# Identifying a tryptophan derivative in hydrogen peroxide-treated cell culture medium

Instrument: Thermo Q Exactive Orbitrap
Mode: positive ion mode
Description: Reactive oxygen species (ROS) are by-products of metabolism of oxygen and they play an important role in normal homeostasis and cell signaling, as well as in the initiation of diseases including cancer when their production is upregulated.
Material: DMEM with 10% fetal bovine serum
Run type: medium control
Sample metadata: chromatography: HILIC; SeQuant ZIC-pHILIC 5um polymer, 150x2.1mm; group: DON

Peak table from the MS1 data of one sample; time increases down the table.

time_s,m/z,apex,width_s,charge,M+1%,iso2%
243,168.084,1.0e5,19,-,-,-
243,150.995,7.0e4,12,-,-,-
243,151.197,6.9e4,14,-,-,-
244,132.065,8.8e4,18,-,-,-
244,233.095,5.0e4,30,-,-,-
245,150.076,1.6e5,19,-,-,-
245,175.086,7.2e4,20,-,-,-
247,168.163,1.1e5,23,-,-,-
248,88.040,3.7e5,20,-,-,-
248,151.130,2.5e5,12,-,-,-
248,183.988,2.4e5,20,-,-,-
248,133.097,2.3e5,21,-,-,-
248,175.107,1.8e5,23,-,-,-
248,304.914,5.7e4,50,-,-,-
248,174.022,5.3e4,32,-,-,-
248,327.007,5.3e4,30,-,-,-
248,206.138,4.6e4,54,-,-,-
249,151.062,2.2e5,9,-,-,-
249,173.078,1.8e5,21,-,-,-
249,180.101,1.1e5,20,-,-,-
249,282.109,6.3e4,35,-,-,-
250,112.087,3.8e5,5,-,-,-
250,122.071,2.6e5,5,-,-,-
250,97.076,2.3e5,7,-,-,-
250,110.072,2.2e5,5,-,-,-
250,81.045,2.1e5,17,-,-,-
250,113.071,2.0e5,23,-,-,-
250,137.082,1.4e5,5,-,-,-
250,302.916,1.4e5,45,-,-,-
250,136.087,1.0e5,5,-,-,-
250,154.097,9.0e4,4,-,-,-
250,187.003,7.2e4,4,-,-,-
250,163.097,6.3e4,7,-,-,-
250,152.081,5.5e4,18,-,-,-
250,165.102,4.7e4,16,-,-,-
250,156.077,4.1e4,9,-,-,-
252,191.117,4.0e4,23,-,-,-
253,144.951,2.2e5,6,-,-,-
253,299.093,6.1e4,31,-,-,-
253,192.068,4.4e4,60,-,-,-
253,207.996,4.2e4,12,-,-,-
255,175.058,2.1e5,39,-,-,-
255,284.978,8.5e4,28,-,-,-
255,191.084,6.9e4,24,-,-,-
255,121.966,5.8e4,17,-,-,-
255,242.283,3.6e4,38,-,-,-
256,298.096,4.6e5,29,1,11,-
256,440.993,4.5e5,25,-,-,-
256,103.955,2.9e5,8,-,-,-
256,223.014,2.8e5,24,1,9,-
256,145.013,2.6e5,10,-,-,-
256,132.965,2.4e5,17,-,-,-
256,134.081,2.3e5,20,-,-,-
256,442.991,2.2e5,24,1,10,16
256,344.927,1.9e5,29,-,-,-
256,161.071,1.6e5,15,-,-,-
256,147.012,1.2e5,12,-,-,-
256,413.777,1.2e5,12,-,-,-
256,145.979,1.0e5,19,-,-,-
256,265.959,7.8e4,25,-,-,-
256,415.775,7.4e4,12,-,-,-
256,220.008,6.8e4,27,-,-,-
256,411.779,6.4e4,12,-,-,-
256,235.977,5.6e4,12,-,-,-
256,258.123,4.8e4,23,-,-,-
256,372.958,4.6e4,20,-,-,-
256,405.956,4.4e4,27,-,-,-
256,223.895,4.4e4,13,-,-,-
256,299.983,4.1e4,34,-,-,-
256,469.024,4.0e4,27,-,-,-
256,225.993,3.8e4,35,-,-,-
256,363.945,3.8e4,33,-,-,-
256,300.037,3.6e4,24,-,-,-
258,221.897,2.0e5,16,-,-,-
258,192.887,1.4e5,15,-,-,-
258,194.885,1.1e5,15,-,-,-
258,152.948,9.9e4,15,-,-,-
258,346.925,7.5e4,30,-,-,-
258,328.841,4.6e4,12,-,-,-
258,236.909,4.4e4,16,-,-,-
259,219.898,2.2e5,16,-,-,-
259,146.947,9.9e4,20,-,-,-
259,235.846,4.5e4,12,-,-,-
260,236.915,2.4e5,15,-,-,-
260,152.070,2.4e5,19,-,-,-
260,105.034,8.2e4,32,-,-,-
260,233.849,5.0e4,16,-,-,-
260,222.019,4.4e4,24,-,-,-
262,145.014,2.5e5,9,-,-,-
262,172.107,1.7e5,18,-,-,-
262,180.065,9.8e4,42,-,-,-
262,105.954,9.7e4,19,-,-,-
262,217.154,7.4e4,64,-,-,-
262,142.097,7.4e4,28,-,-,-
262,234.911,6.6e4,12,-,-,-
262,70.066,5.7e4,23,-,-,-
262,238.913,5.4e4,17,-,-,-
262,182.111,5.0e4,25,-,-,-
262,441.997,5.0e4,28,-,-,-
262,323.850,4.7e4,11,-,-,-
